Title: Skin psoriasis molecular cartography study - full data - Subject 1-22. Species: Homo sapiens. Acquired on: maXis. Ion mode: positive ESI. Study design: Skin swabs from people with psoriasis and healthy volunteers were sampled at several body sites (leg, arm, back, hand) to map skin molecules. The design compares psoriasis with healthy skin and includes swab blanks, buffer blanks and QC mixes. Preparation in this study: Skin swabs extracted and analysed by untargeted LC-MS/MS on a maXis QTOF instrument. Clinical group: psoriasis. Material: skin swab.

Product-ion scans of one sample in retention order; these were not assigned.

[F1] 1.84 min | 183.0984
Top, > 50 %: 159.9680, 177.9796, 183.1013 | High, 20–50 %: 113.0676 | Mid, 5–20 %: 95.9748, 179.9825 | Low, ≤ 5 %: 149.0379

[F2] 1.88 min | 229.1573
Top, > 50 %: 116.0728, 118.0841, 183.1104 | High, 20–50 %: 86.0994, 113.9588, 119.0917, 174.9824, 183.9492, 184.1138, 186.9560, 204.9710, 211.1039, 211.1317 | Mid, 5–20 %: 118.1318, 177.9794

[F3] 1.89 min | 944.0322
Top, > 50 %: 277.1117, 354.8827, 395.4806, 602.6865, 663.9698, 714.9675, 804.9496, 831.1279 | High, 20–50 %: 335.0741, 512.8892, 589.7422, 593.6822, 738.8964, 762.8218

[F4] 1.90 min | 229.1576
Top, > 50 %: 116.0708, 229.1552 | Mid, 5–20 %: 187.0068, 200.1184 | Low, ≤ 5 %: 204.9655

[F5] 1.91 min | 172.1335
Top, > 50 %: 172.1347 | High, 20–50 %: 150.0174 | Mid, 5–20 %: 154.1267, 155.1036, 155.1255

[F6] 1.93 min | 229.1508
Top, > 50 %: 116.0688, 229.1515 | Mid, 5–20 %: 109.0979, 159.9690, 171.0653, 182.0993

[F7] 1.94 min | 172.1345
Top, > 50 %: 172.1354 | High, 20–50 %: 150.0147 | Mid, 5–20 %: 84.9571, 95.0861, 109.0989, 154.1212, 155.1230 | Low, ≤ 5 %: 97.0983, 143.9979

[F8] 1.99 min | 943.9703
Top, > 50 %: 283.1465, 320.1332, 462.9442, 641.8823, 921.9988, 931.6783 | High, 20–50 %: 622.0385, 691.7232

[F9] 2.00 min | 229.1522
Top, > 50 %: 116.0712, 229.1540 | Mid, 5–20 %: 149.0554, 169.1261, 179.0608, 186.9494, 204.9688, 209.9790 | Low, ≤ 5 %: 117.0730, 213.1864

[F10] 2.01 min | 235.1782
Top, > 50 %: 86.0979 | High, 20–50 %: 87.1012, 167.0770 | Mid, 5–20 %: 89.0854, 193.0959, 223.9429, 231.0484 | Low, ≤ 5 %: 217.0954

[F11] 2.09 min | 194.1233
Top, > 50 %: 98.9819, 121.0646, 135.0386, 175.0615, 180.0369, 190.9829 | High, 20–50 %: 152.0251

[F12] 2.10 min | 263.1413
Top, > 50 %: 263.1397 | High, 20–50 %: 150.0583, 249.0282 | Mid, 5–20 %: 150.9806, 152.0583, 164.8746, 186.0036, 213.0064, 219.9370, 245.1336, 245.2102, 245.8792, 246.1368, 252.9517
